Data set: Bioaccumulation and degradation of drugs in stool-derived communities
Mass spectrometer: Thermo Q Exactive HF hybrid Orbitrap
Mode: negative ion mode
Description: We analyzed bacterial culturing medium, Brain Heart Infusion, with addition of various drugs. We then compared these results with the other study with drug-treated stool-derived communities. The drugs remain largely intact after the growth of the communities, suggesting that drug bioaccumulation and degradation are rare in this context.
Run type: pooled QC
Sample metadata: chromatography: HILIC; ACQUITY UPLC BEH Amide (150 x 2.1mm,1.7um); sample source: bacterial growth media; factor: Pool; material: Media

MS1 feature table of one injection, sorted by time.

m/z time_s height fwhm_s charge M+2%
201.051 155 3.8e5 3 - -
326.110 155 3.6e5 2 - -
128.443 155 3.6e5 2 - -
327.131 155 3.6e5 3 - -
264.110 155 3.3e5 3 - -
443.179 155 3.3e5 4 - -
357.214 155 3.2e5 2 - -
245.134 155 2.8e5 2 - -
340.125 155 1.7e5 2 - -
278.115 155 1.7e5 4 - -
200.056 155 1.6e5 2 - -
440.252 155 1.5e6 2 1 -
279.099 155 1.2e6 1 - -
346.162 155 1.1e6 2 - -
278.981 155 1.1e6 2 - -
332.183 155 1.0e6 2 1 -
188.056 155 8.2e5 2 - -
216.051 155 7.5e5 2 - -
144.029 155 7.5e5 2 - -
431.167 155 6.5e5 1 - -
250.095 155 5.3e5 2 - -
193.071 155 4.8e5 2 - -
202.108 155 4.4e5 2 - -
317.045 155 4.2e5 2 - -
117.928 155 3.8e5 2 - -
176.056 155 3.5e5 2 - -
352.151 155 3.5e5 2 - -
415.220 155 3.4e5 2 - -
438.209 155 3.3e5 2 - -
284.045 155 3.3e5 2 - -
114.055 155 3.3e5 4 - -
393.188 155 3.2e5 4 - -
424.031 155 3.2e5 1 - -
202.035 155 3.1e5 2 - -
262.093 155 2.9e5 3 - -
218.067 155 2.8e5 2 - -
207.051 155 2.7e5 3 - -
268.963 155 2.7e5 2 - -
324.093 155 2.7e5 2 - -
90.027 155 2.6e5 4 - -
126.019 155 2.6e5 3 - -
247.094 155 2.5e5 3 - -
114.933 155 2.4e5 3 - -
341.183 155 2.3e5 6 - -
409.147 155 2.1e5 2 - -
424.194 155 2.1e5 2 - -
72.992 155 2.1e5 4 - -
131.071 155 1.4e5 2 - -
99.008 155 1.4e5 4 - -
682.379 156 1.5e6 2 1 -
275.089 156 1.2e6 2 - -
205.065 156 1.1e6 2 - -
354.131 156 1.1e6 2 - -
583.310 156 9.1e5 2 1 -
115.003 156 8.9e5 2 - -
218.012 156 7.7e5 1 - -
232.931 156 7.4e5 2 - -
271.991 156 7.2e5 1 - -
387.060 156 6.9e5 2 - -
317.099 156 4.5e5 2 - -
439.220 156 4.3e5 2 - -
359.055 156 4.2e5 2 - -
61.987 156 4.2e5 2 - -
349.162 156 4.1e5 11 - -
229.937 156 3.9e5 2 - -
246.062 156 3.9e5 2 - -
470.190 156 3.8e5 2 - -
343.199 156 3.7e5 2 - -
325.065 156 3.2e5 2 - -
445.231 156 3.2e5 2 - -
129.936 156 2.6e5 6 - -
142.050 156 2.4e5 4 - -
259.148 156 2.0e5 2 - -
523.217 156 1.8e5 2 - -
87.008 156 1.3e6 3 - -
666.348 156 1.1e6 2 1 -
205.035 156 1.0e6 2 - -
292.131 156 6.2e5 2 - -
704.310 156 6.2e5 2 1 -
228.062 156 6.1e5 2 - -
163.024 156 5.5e5 2 - -
315.093 156 5.3e5 1 - -
132.066 156 4.3e5 2 - -
204.051 156 3.7e5 5 - -
241.081 156 3.5e5 2 - -
335.146 156 3.4e5 2 - -
327.118 156 3.3e5 3 - -
314.100 156 2.8e5 2 - -
389.183 156 1.6e5 2 - -
321.076 156 1.4e5 4 - -
447.192 157 1.3e6 2 1 -
640.332 157 1.0e6 3 1 -
302.172 157 1.0e6 4 - -
435.201 157 7.3e5 2 - -
774.333 157 6.2e5 2 1 -
286.104 157 5.2e5 2 - -
159.040 157 3.6e5 2 - -
233.078 157 3.4e5 2 - -
401.205 157 2.7e5 7 - -
190.928 157 2.4e5 5 - -
452.252 157 2.2e5 2 - -
576.235 157 6.7e5 2 1 -
104.034 157 3.4e5 3 - -
129.103 157 3.2e5 5 - -
333.973 157 2.6e5 2 - -
60.766 157 2.0e5 2 - -
311.050 157 1.8e5 2 - -
174.090 157 1.4e5 2 - -
431.142 157 1.0e6 2 - -
185.056 157 7.1e5 2 - -
351.105 157 6.0e5 2 - -
475.205 157 5.8e5 2 - -
261.073 157 4.9e5 2 - -
329.060 157 4.6e5 2 - -
406.183 157 3.2e5 2 - -
283.055 157 3.0e5 2 - -
459.138 157 3.0e5 2 - -
407.167 157 2.7e5 4 - -
399.273 157 2.6e5 2 - -
153.066 157 2.6e5 2 - -
314.993 157 2.6e5 2 - -
141.066 157 2.5e5 2 - -
245.078 157 2.5e5 3 - -
64.783 157 2.5e5 3 - -
64.782 157 2.3e5 3 - -
469.206 157 1.8e5 2 - -
60.765 157 1.7e5 2 - -
395.167 157 1.7e5 2 - -
312.120 157 1.5e5 2 - -
244.059 157 1.3e5 2 - -
854.429 158 4.5e5 3 - -
433.194 158 3.8e5 2 - -
373.123 158 3.0e5 2 - -
301.131 158 2.1e5 2 - -
146.938 158 1.3e5 3 - -
275.071 158 6.0e5 3 - -
331.113 158 5.7e5 4 - -
576.272 158 2.9e5 2 - -
289.937 158 1.4e5 10 - -
435.246 159 4.7e5 2 - -
242.126 159 4.2e5 2 - -
439.194 159 2.9e5 2 - -
277.123 159 2.6e5 2 - -
474.221 159 1.6e5 2 - -
397.183 159 1.5e6 2 1 -
209.066 159 8.4e5 4 - -
85.028 159 7.6e5 6 - -
355.199 159 6.2e5 2 - -
395.131 159 6.1e5 3 - -
310.097 159 3.5e5 4 - -
353.048 159 3.1e5 2 - -
443.215 159 2.8e5 4 - -
372.139 159 1.8e5 3 - -
412.220 160 1.4e6 3 1 -
438.209 160 1.1e6 2 - -
315.093 160 9.8e5 3 - -
156.066 160 9.2e5 2 - -
281.114 160 9.2e5 3 - -
130.061 160 8.6e5 2 - -
436.157 160 8.0e5 2 - -
387.061 160 7.9e5 2 - -
354.141 160 6.6e5 2 - -
332.183 160 5.6e5 2 - -
175.024 160 5.3e5 3 - -
454.205 160 3.7e5 3 - -
202.035 160 3.7e5 2 - -
171.040 160 3.2e5 3 - -
202.072 160 2.9e5 2 - -
365.157 160 2.4e5 3 - -
545.237 160 2.2e5 2 - -
468.220 160 1.6e5 3 - -
227.104 160 1.3e6 3 - -
316.115 160 1.2e6 2 - -
229.046 160 1.1e6 2 - -
348.123 160 1.1e6 2 - -
262.087 160 1.1e6 2 - -
278.981 160 1.1e6 3 - -
247.044 160 4.4e5 1 - -
424.032 160 4.4e5 2 - -
440.081 160 3.8e5 2 - -
573.269 160 3.3e5 3 - -
61.278 160 2.9e5 5 - -
61.279 160 2.6e5 5 - -
473.226 160 2.5e5 3 - -
526.253 160 2.2e5 2 - -
360.178 160 1.3e6 3 1 -
279.099 160 1.1e6 2 - -
278.124 160 1.1e6 4 - -
187.941 160 1.0e6 6 - -
410.131 160 9.9e5 2 - -
424.194 160 9.5e5 3 - -
196.072 160 9.1e5 2 - -
329.183 160 8.3e5 3 - -
188.093 160 8.0e5 7 - -
626.298 160 7.6e5 2 1 -
330.077 160 7.4e5 2 - -
284.136 160 7.1e5 2 - -
470.152 160 7.0e5 3 - -
265.094 160 6.3e5 2 - -
399.189 160 5.4e5 2 - -
